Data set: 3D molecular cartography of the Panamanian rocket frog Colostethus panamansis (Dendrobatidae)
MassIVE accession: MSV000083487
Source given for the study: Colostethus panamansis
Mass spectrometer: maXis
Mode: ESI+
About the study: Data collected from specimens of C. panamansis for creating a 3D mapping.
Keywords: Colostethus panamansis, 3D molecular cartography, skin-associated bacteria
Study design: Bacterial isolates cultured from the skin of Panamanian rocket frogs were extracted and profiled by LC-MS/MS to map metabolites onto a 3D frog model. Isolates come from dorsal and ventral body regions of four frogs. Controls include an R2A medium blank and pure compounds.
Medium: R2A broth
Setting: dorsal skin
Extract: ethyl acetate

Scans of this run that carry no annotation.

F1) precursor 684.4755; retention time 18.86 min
133.0861	100
146.0906	21
155.1855	8
157.0893	10
166.0912	34
167.0924	11
175.0925	18
177.1100	82
178.0830	9
188.1054	28
195.1203	8
199.1191	9
210.1143	10
221.1358	26
232.1236	18
238.1355	10
239.1462	9
253.2883	21
265.1631	10
283.1715	21
295.6845	10
309.0846	14
309.1939	9
327.1971	12
337.0952	15
342.7702	13
365.1236	9
377.2100	16
377.8014	9
379.2040	9
385.3603	11
421.2407	16
485.3398	9
615.4212	9
657.3521	10

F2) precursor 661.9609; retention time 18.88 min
102.0679	15
113.0616	10
117.0910	9
133.0848	100
134.0864	18
135.0778	9
144.0776	28
161.1205	14
166.0859	26
173.0760	9
177.0809	15
177.1097	95
178.1163	15
184.0645	11
199.1231	9
209.1164	10
221.1374	32
253.2866	13
261.1356	9
283.1824	9
293.0029	8
337.1042	24
341.3353	11
349.1884	11
371.2224	11
377.2041	13
378.2125	12
393.2212	9
419.2346	12
479.2519	11
484.4203	14
493.2657	10
513.3639	9
607.9402	9
651.4766	14
659.9974	17

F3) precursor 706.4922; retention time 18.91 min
133.0859	100
133.1247	10
154.0875	12
155.1814	23
159.1030	15
164.1053	10
166.0867	36
168.1058	10
177.1135	50
180.1071	10
188.1014	41
199.1279	14
219.1287	10
221.1327	16
239.1492	15
283.1740	46
303.0760	11
311.2991	10
327.2080	10
333.1894	26
341.3330	12
356.3529	15
365.1352	16
366.1477	10
371.2261	16
376.1788	10
377.2085	10
385.3652	11
511.4903	10
528.4305	38
546.4388	17
570.3043	11
695.4871	12
703.3896	13
703.5123	25
706.4846	17

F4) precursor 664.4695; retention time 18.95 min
107.0707	22
113.0592	25
133.0859	70
146.0927	21
155.0949	20
161.1189	24
165.0537	21
166.0679	29
166.0903	39
174.1341	20
177.0430	25
177.1122	100
178.1175	22
184.0761	86
211.2452	25
275.1089	20
283.1765	25
299.0379	20
317.1664	20
327.1982	43
337.1050	41
347.1838	22
353.2252	27
365.1371	42
377.2105	22
409.1757	20
461.3707	28
482.3830	21
494.2437	20
502.4438	21
553.6885	20
622.0258	51
622.2844	20
657.3452	22
661.4001	23
661.9683	29

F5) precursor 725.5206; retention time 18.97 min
111.1153	12
113.0507	12
113.0669	12
124.0740	8
133.0867	100
166.0874	12
175.1000	9
177.1115	52
178.1126	13
188.1043	13
199.1250	10
210.0830	9
210.1188	8
221.1443	12
222.1440	13
238.1624	8
251.2176	8
262.2528	35
265.1627	9
271.0123	8
283.1694	11
309.1885	11
327.2071	14
341.3407	8
377.2169	8
415.2454	9
455.3342	8
485.3515	9
546.5258	12
547.3273	8
664.3430	7
687.4863	10
708.5662	19
717.0086	18
722.4572	8
725.5128	15

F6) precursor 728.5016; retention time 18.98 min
97.0974	17
102.0689	12
117.0886	22
133.0848	70
143.0783	11
144.0737	20
158.0892	13
177.1112	100
188.1065	16
199.0984	20
199.1240	15
201.1149	11
219.1246	14
221.1358	28
232.1311	14
239.1494	24
262.2549	48
276.1549	11
280.2718	11
287.2679	12
292.2314	14
309.1990	20
327.1993	18
331.1873	15
333.1870	28
337.1024	11
341.3420	12
397.1419	11
397.2431	14
463.2314	12
546.5277	35
697.3986	11
708.5706	23
725.4176	14
725.5049	20
728.5078	37

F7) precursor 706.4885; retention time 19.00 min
97.1037	11
124.0789	11
133.0875	100
137.0565	10
144.0776	16
146.0943	18
155.0991	18
161.1153	12
166.0909	54
169.1961	11
177.1113	74
188.1030	33
199.0877	10
210.1141	22
221.1372	40
243.1444	9
265.1614	16
283.1790	18
289.1649	12
309.1874	13
327.2062	17
337.1129	12
341.3387	14
365.1398	24
377.2149	22
380.2869	9
385.3666	15
419.2180	9
421.2390	11
528.4232	27
529.4394	11
546.4316	9
568.8568	12
695.4866	12
695.9833	9
697.9888	10

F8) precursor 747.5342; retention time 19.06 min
111.1250	16
115.0757	9
117.0935	18
131.0745	11
133.0869	100
135.1003	14
144.0780	11
155.0979	17
175.0940	11
177.1113	88
179.1295	10
188.1032	20
209.0802	13
210.1166	25
220.8246	10
221.1375	70
239.1212	9
243.1543	18
253.2867	9
265.1665	15
279.1861	10
283.0180	9
292.2363	9
327.2011	22
333.1951	11
341.3491	11
353.2080	11
377.2202	14
385.3715	18
397.2477	10
507.2805	9
517.4478	11
710.3932	10
739.5251	12
740.0163	10
741.4888	15

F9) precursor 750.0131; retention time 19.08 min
117.0952	10
131.0682	10
133.0860	100
134.0862	13
144.0766	26
146.0922	22
155.0981	10
166.0902	25
175.0938	20
177.1122	77
178.1157	10
188.1061	41
199.1326	11
209.0784	10
211.2502	11
221.1414	29
243.1476	14
253.2847	18
259.2319	12
267.1738	14
283.1821	12
309.1985	16
327.1946	11
331.1739	10
333.1873	13
339.2514	9
341.3333	17
365.1418	9
385.3665	13
397.2446	9
439.2442	10
740.5407	13
741.9940	10
747.5537	10
748.0587	13
750.0115	25

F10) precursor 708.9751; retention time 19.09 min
107.0709	23
133.0857	58
141.1613	32
144.0765	76
166.0901	41
177.1089	100
178.1154	20
179.1131	20
188.1024	46
199.0948	18
199.1212	21
210.1154	35
253.2934	36
283.1734	63
284.1840	21
327.2041	25
333.1904	18
336.7526	26
365.1323	47
377.2122	50
378.2159	22
385.3632	18
391.2358	19
420.2124	20
421.2443	39
463.2770	18
485.3423	18
528.4164	35
705.9697	35
706.0153	30
707.2668	29

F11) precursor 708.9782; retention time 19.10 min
102.0668	22
117.0898	22
123.0415	13
133.0853	100
144.0797	40
166.0957	16
168.1141	18
175.0962	31
177.1141	27
184.0746	15
188.1028	35
221.1425	17
231.0935	14
232.1315	18
267.1555	12
283.1701	20
314.2449	24
331.1689	12
333.1885	19
337.0947	19
337.2473	12
342.3430	17
365.1335	45
377.2206	20
419.2196	14
421.2317	17
428.3044	15
443.3030	12
445.2626	14
461.2578	14
471.3333	14
528.4238	30
546.4265	18
701.3958	12
705.9805	29
706.4886	21

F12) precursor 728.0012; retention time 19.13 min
117.0901	7
124.0793	6
131.0697	10
133.0855	100
144.0783	7
155.1016	10
164.1049	7
166.0886	17
175.0963	12
177.1117	66
188.1014	28
193.0854	8
199.1270	18
210.1172	17
221.1382	34
232.1311	18
253.2872	11
262.2526	25
283.1744	18
287.1443	6
297.3166	7
327.1999	15
333.1876	9
341.3470	9
353.2090	7
358.2567	7
377.2094	13
385.3675	13
421.2383	13
441.2666	8
546.5233	9
719.9905	6
725.3555	7
725.5273	7
726.0198	12
727.9957	21

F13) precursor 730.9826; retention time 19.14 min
103.1295	6
113.0610	8
133.0851	26
135.1023	9
144.0779	21
166.0916	15
177.1131	33
188.1031	16
197.1037	5
210.1183	9
221.1391	6
255.1208	6
263.2579	6
267.1965	5
276.1636	6
283.1843	22
287.1504	5
289.1809	6
311.3011	7
331.1675	6
333.1870	10
337.1055	5
358.2814	8
377.2115	18
393.2122	8
421.2394	12
601.4695	5
613.3298	5
701.3768	8
728.0001	9
728.5036	16
729.0090	13
730.9827	100

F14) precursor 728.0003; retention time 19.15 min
102.0682	9
115.0749	10
117.0913	11
133.0860	100
134.0875	9
144.0761	26
155.1013	18
161.1186	10
166.0889	19
175.0878	7
177.1129	75
181.0842	7
188.1037	24
195.1220	8
197.1087	7
199.1230	14
210.1201	12
221.1373	35
232.1328	12
239.1472	8
253.2888	7
262.2565	20
265.1622	15
283.1768	9
284.1749	7
295.1533	7
341.3390	11
371.2262	8
377.2145	7
385.3732	8
421.2409	17
528.5151	8
546.5255	20
725.5149	16
726.0334	7
728.0000	18

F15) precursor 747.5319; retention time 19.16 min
97.1024	8
124.0816	9
133.0867	81
141.1664	11
144.0796	27
155.1004	16
161.1188	8
164.1015	8
166.0881	21
175.0961	9
177.1117	100
183.2124	7
188.1058	11
199.1293	24
201.1108	11
210.1147	17
221.1399	27
239.1503	12
243.1537	9
253.2891	7
265.1664	14
267.1763	7
283.1697	18
297.3155	9
336.2600	10
337.1098	8
341.3398	9
342.3459	8
353.2147	11
377.2203	7
385.3665	9
421.2384	8
441.3221	8
547.3276	9
739.0246	10
747.5248	12

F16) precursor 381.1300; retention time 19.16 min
98.0943	3
105.0727	3
114.1306	4
121.0663	3
124.0813	4
150.1271	3
177.1229	3
193.1197	3
194.0921	4
203.1027	3
227.0195	3
233.2318	4
234.1135	7
236.1380	5
237.0674	3
253.1095	3
261.1314	3
263.1514	7
291.1739	9
292.1782	8
293.1664	3
293.3004	3
297.2809	3
321.2420	3
325.2045	3
336.2285	8
337.2309	4
379.2534	3
381.1314	100

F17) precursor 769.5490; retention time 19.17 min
115.0776	11
117.0922	23
131.0746	12
133.0863	100
135.1065	14
144.0769	29
161.1181	22
166.0913	55
168.1058	18
175.0957	17
177.1140	100
188.1058	40
191.1420	12
197.0788	13
199.1246	21
212.1300	13
219.1241	18
221.1394	47
239.1521	12
253.2586	11
253.2914	29
265.1684	12
283.1735	29
297.3186	17
341.3366	11
353.2155	11
377.2057	14
384.2438	13
385.3587	26
421.2458	12
427.2958	11
463.2651	11
761.0459	18
767.3429	13
767.4651	15
769.5413	46

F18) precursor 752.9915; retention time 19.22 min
111.1206	4
133.0871	19
144.0773	14
157.0822	4
166.0913	15
177.1135	15
178.1192	5
188.1063	13
199.0972	4
210.1141	8
221.1392	14
232.1299	5
239.1497	6
254.1460	7
255.1127	4
259.0962	4
283.1756	6
314.7432	5
327.1984	4
333.1856	6
337.1053	5
378.2052	4
421.2424	9
439.2357	4
527.3682	4
741.9938	8
742.4796	4
749.5464	6
750.0268	10
750.4188	5
750.5167	15
751.0183	5
751.3788	4
752.9912	100

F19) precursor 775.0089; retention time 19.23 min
117.0913	8
133.0858	26
144.0771	18
166.0897	17
175.1271	4
177.1115	20
184.0647	5
188.1037	12
210.1161	9
221.1362	6
232.1293	12
254.1453	11
265.1606	4
278.2548	5
283.1706	12
297.3203	5
298.1695	6
298.3149	6
299.1649	4
311.3032	5
333.1878	5
336.2632	5
341.3414	7
375.2004	8
377.2108	14
378.2264	5
410.3530	5
421.2383	7
427.2940	6
596.5174	4
763.5230	4
764.0138	5
772.0230	34
772.5262	27
773.0258	14
775.0085	100

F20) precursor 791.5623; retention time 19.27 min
102.0684	12
117.0895	9
131.0724	14
133.0853	100
144.0795	11
155.0997	7
164.1009	8
166.0904	19
167.0985	7
168.1031	8
169.1933	8
175.0928	7
177.1120	81
178.1152	7
186.1158	7
188.1024	17
190.1214	7
199.1254	7
221.1393	19
253.2919	7
254.1493	15
265.1611	12
283.1754	18
297.3144	8
309.1882	13
327.2032	11
333.1854	9
341.3400	27
353.2115	12
377.2155	8
380.2913	9
397.2393	10
399.2664	6
441.3101	7
784.0695	6
791.5546	26

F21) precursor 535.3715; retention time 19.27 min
133.0871	62
144.0774	22
146.0961	27
177.1124	100
188.1021	31
221.1386	40
282.2784	28
283.1812	33
289.1579	20
333.1828	21
375.2015	18
377.2203	32
435.2206	21
465.2650	21
481.2623	27
492.2017	19
515.3555	33
517.3011	20
525.2875	28

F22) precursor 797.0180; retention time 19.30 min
133.0870	21
144.0750	3
166.0881	8
177.1110	15
178.1158	3
188.1011	11
210.1123	4
221.1365	8
232.1265	5
283.1731	8
314.7419	4
331.1761	4
333.1833	5
336.2556	3
341.3394	5
358.2709	4
375.1911	4
377.2136	6
385.3613	6
402.2995	3
419.2121	3
421.2412	4
455.3262	4
457.3226	3
499.3559	3
557.4030	4
618.5883	4
786.0398	7
794.0400	9
794.5398	21
795.0466	12
795.3481	9
795.4952	3
797.0163	100

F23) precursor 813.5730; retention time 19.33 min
111.1194	9
117.0919	11
133.0858	85
144.0781	27
161.1147	10
164.1034	14
166.0914	17
168.1083	11
177.1120	100
178.1177	15
183.2069	13
188.1057	20
199.1275	21
203.1306	8
210.1125	17
221.1381	46
243.1492	12
253.2954	10
254.1471	10
265.1641	14
283.1733	21
289.1559	8
305.1581	9
327.2059	14
341.3413	17
353.2230	10
358.2740	11
385.3699	14
399.8233	8
485.3483	9
501.3508	9
805.0665	11
805.5959	8
807.5469	11
811.4606	10
813.5734	28

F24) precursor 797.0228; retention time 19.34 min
97.1102	3
133.0870	21
134.0891	4
144.0766	9
166.0918	16
177.1110	17
188.1049	14
197.1086	4
210.1157	11
221.1350	9
232.1258	7
254.1443	6
262.2523	5
283.1760	3
314.2486	4
327.2123	3
333.1818	4
341.3398	5
358.2719	3
377.2165	9
385.3632	4
421.2445	9
453.2096	4
493.2737	4
553.6707	3
786.0187	7
793.5859	3
794.0513	17
794.5374	28
795.0434	8
795.3457	8
797.0219	100

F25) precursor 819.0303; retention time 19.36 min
117.0921	7
118.0908	5
131.0361	4
131.0721	7
133.0848	30
144.0769	7
166.0928	16
169.1901	4
174.0878	4
177.1110	25
188.0991	11
210.1182	16
221.1372	10
222.1380	4
230.1478	4
232.1256	8
254.1383	4
265.1102	11
276.1596	5
283.1786	6
333.1853	5
358.2748	5
375.2048	5
377.2189	12
385.3632	5
421.2329	6
543.3858	4
727.4032	4
785.5016	4
808.0342	8
808.5101	5
809.0406	4
816.0613	18
816.5607	28
817.0622	7
819.0338	100

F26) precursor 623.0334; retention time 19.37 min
289.9422	6
291.9384	5
309.9545	4
311.9432	5
331.9566	15
333.9466	5
351.9603	10
373.9656	4
393.9714	11
411.9801	4
413.9762	15
415.9738	15
455.9881	19
457.9894	4
475.9935	20
477.9889	35
540.0064	100
541.0148	15
558.0181	28
559.0234	5
623.0328	100

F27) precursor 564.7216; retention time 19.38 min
102.0657	15
133.0863	100
144.0770	23
147.1182	10
166.0902	33
175.0957	11
177.1119	35
195.1222	13
210.1097	10
221.1350	19
243.2106	12
261.1283	10
282.2776	70
283.1732	29
299.3051	20
310.3085	38
311.3159	14
327.1988	14
327.3351	22
331.1723	11
333.1884	14
369.3513	39
377.2189	17
413.2832	12
419.2253	13
421.2482	20
437.2322	13
525.2847	12

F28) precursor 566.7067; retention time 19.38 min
102.0682	24
133.0866	90
144.0738	30
166.0905	23
177.1109	100
178.1173	39
188.1010	45
221.1365	34
281.2924	26
282.2801	59
299.3036	23
309.3302	22
310.3141	78
327.1937	17
327.3411	40
333.1897	43
349.1805	17
369.3535	63
419.2259	33
421.2346	39

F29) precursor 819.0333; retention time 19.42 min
117.0923	7
118.0940	3
131.0359	4
133.0870	13
144.0808	13
161.1208	3
166.0906	18
175.0932	4
177.1105	26
179.0423	3
188.1033	16
199.1322	4
210.1157	21
232.1284	6
240.1529	4
243.1208	4
265.1048	4
276.1549	6
280.9863	3
314.2472	3
333.1898	10
342.2011	4
375.1999	3
377.2119	10
421.2373	3
441.3151	5
471.3222	4
746.4243	4
808.0572	4
815.5911	4
816.0474	14
816.5594	25
817.0501	13
817.3989	3
819.0377	100

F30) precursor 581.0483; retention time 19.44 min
124.0810	18
131.0700	23
133.0862	86
144.0755	65
166.0926	28
175.0923	18
177.1119	100
210.1123	18
219.1198	27
221.1383	38
222.1411	24
232.1328	18
233.0809	19
265.1618	18
276.1587	19
287.1461	21
309.1962	24
314.2504	21
333.1899	34
377.2149	70
421.2385	28
427.3023	20
435.2195	17
443.2979	25
465.2575	17
515.3579	17
560.3030	18
569.3317	20
579.3544	17

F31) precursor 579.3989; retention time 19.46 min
117.0897	15
133.0849	100
134.0908	16
144.0764	45
146.0944	20
166.0899	53
177.1127	85
188.1025	44
210.1170	40
219.1283	16
221.1367	49
232.1306	27
233.1235	13
265.1652	14
283.1747	18
333.1839	27
377.2148	40
378.2226	16
391.1980	14
419.2249	28
421.2392	26
437.2335	21
463.2546	17
485.3410	18
499.3693	19
507.2758	13
569.3140	15
577.3759	15

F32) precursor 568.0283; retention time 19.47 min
133.0846	19
144.0770	29
166.0916	31
177.1131	49
199.0925	12
210.1148	16
221.1319	12
237.1104	11
282.2784	36
283.1642	15
299.3048	15
309.3229	12
310.3106	58
311.3149	15
327.3330	24
333.1934	36
336.2588	12
375.1992	11
393.2147	12
421.2414	26
499.3741	13
525.2878	12
560.3094	12
565.5640	17
566.3294	11
568.0212	100

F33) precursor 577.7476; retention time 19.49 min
117.0922	7
119.0913	7
133.0852	64
144.0773	31
155.1020	9
158.0891	9
165.0863	7
166.0893	15
168.1084	8
177.1122	100
188.1029	10
199.1226	10
210.1127	17
221.1381	16
232.1237	8
239.1469	7
254.1416	9
283.1752	31
287.1463	10
333.1881	21
337.1018	7
341.3423	10
375.2010	9
377.2108	24
378.2269	8
393.2005	7
421.2401	21
471.3165	11
481.2644	7
485.3514	9
499.3513	10
513.3842	7
525.2991	7
557.4114	7
569.3123	9
570.3106	7

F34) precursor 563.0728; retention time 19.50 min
102.0716	13
133.0871	100
134.0895	14
144.0793	23
166.0933	24
167.0628	11
173.0876	12
175.0980	12
177.1125	74
179.1272	12
188.1029	25
199.1223	15
206.1599	12
210.1235	15
221.1411	30
239.1482	18
249.2550	10
281.3014	18
282.2866	43
283.1823	26
289.1653	21
299.3077	14
309.3259	17
310.3093	22
327.2068	15
327.3451	18
328.3426	12
333.1889	30
377.2200	16
378.2246	10
419.2285	12
421.2444	11
422.2388	14
525.2822	13
560.3157	15
561.3600	13

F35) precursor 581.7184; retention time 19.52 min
133.0866	100
144.0797	18
166.0885	54
177.1128	81
178.1132	14
188.1019	34
199.0886	14
210.1148	14
221.1402	32
254.1385	17
283.1784	31
289.1620	15
327.2029	15
333.1890	18
375.1936	14
377.2154	54
421.2386	31
481.2748	17
507.2769	17
569.3116	19

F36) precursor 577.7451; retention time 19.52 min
102.0664	11
111.1161	13
124.0794	13
131.0707	9
133.0861	85
144.0785	16
166.0886	22
175.0956	23
177.1132	100
188.1007	38
210.1153	24
219.1271	12
221.1395	26
239.1565	9
243.1170	10
265.1679	13
283.1779	18
333.1963	11
334.1914	16
341.3359	10
349.1803	13
371.2352	14
375.2006	10
377.2169	34
393.2095	10
421.2397	29
481.2603	11
485.3408	12
499.3637	12
507.2841	12
525.2912	11
557.4222	9
569.3157	15

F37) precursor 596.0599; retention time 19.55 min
133.0861	100
144.0760	43
146.0936	15
166.0912	51
175.0905	13
177.1118	82
178.1149	15
188.1043	47
199.0970	19
199.1241	16
210.1185	29
221.1395	31
232.1352	19
243.1181	18
283.1762	45
310.3117	15
311.3098	14
327.1978	16
333.1897	45
377.2174	35
393.2057	22
411.3607	17
419.2295	21
421.2478	24
485.3492	16
569.3162	21

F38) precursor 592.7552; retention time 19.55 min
117.0899	16
133.0860	100
144.0770	15
146.0960	12
164.0999	10
166.0883	38
175.0998	12
177.1116	82
188.1062	12
199.0975	10
199.1234	14
210.1147	14
221.1368	39
243.1189	14
265.1626	19
276.1544	10
283.1740	23
310.3121	23
311.3154	13
314.7492	10
327.2023	12
327.3440	18
333.1877	15
349.1823	18
375.2010	14
377.2122	30
420.2269	10
421.2349	15
529.3686	12
569.3098	25

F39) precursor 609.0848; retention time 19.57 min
115.0784	9
117.0902	11
124.0822	17
133.0868	100
144.0794	19
166.0931	49
175.0987	9
177.1119	99
188.1003	23
199.0975	18
199.1636	9
210.1114	19
221.1358	24
232.1331	11
262.2531	10
265.1564	15
283.1710	26
309.1910	14
327.1935	11
333.1829	37
351.1753	10
377.2175	19
399.2893	9
419.2243	17
421.2411	31
457.3092	9
471.3106	11
525.2811	12
606.3292	12
607.2621	13

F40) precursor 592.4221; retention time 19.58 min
102.0683	16
124.0829	9
133.0864	100
134.0910	7
144.0752	14
146.0949	9
155.0961	9
166.0929	8
177.1133	74
178.1127	7
188.1040	13
199.1197	6
210.1187	9
219.1241	7
221.1357	11
232.1290	9
265.1680	11
276.1535	14
283.1747	18
289.1648	7
310.3084	6
327.2052	13
327.3351	6
333.1882	9
337.1024	10
341.3444	7
349.1826	6
377.2137	19
393.2087	7
419.2224	14
421.2392	15
457.3083	6
569.3050	8
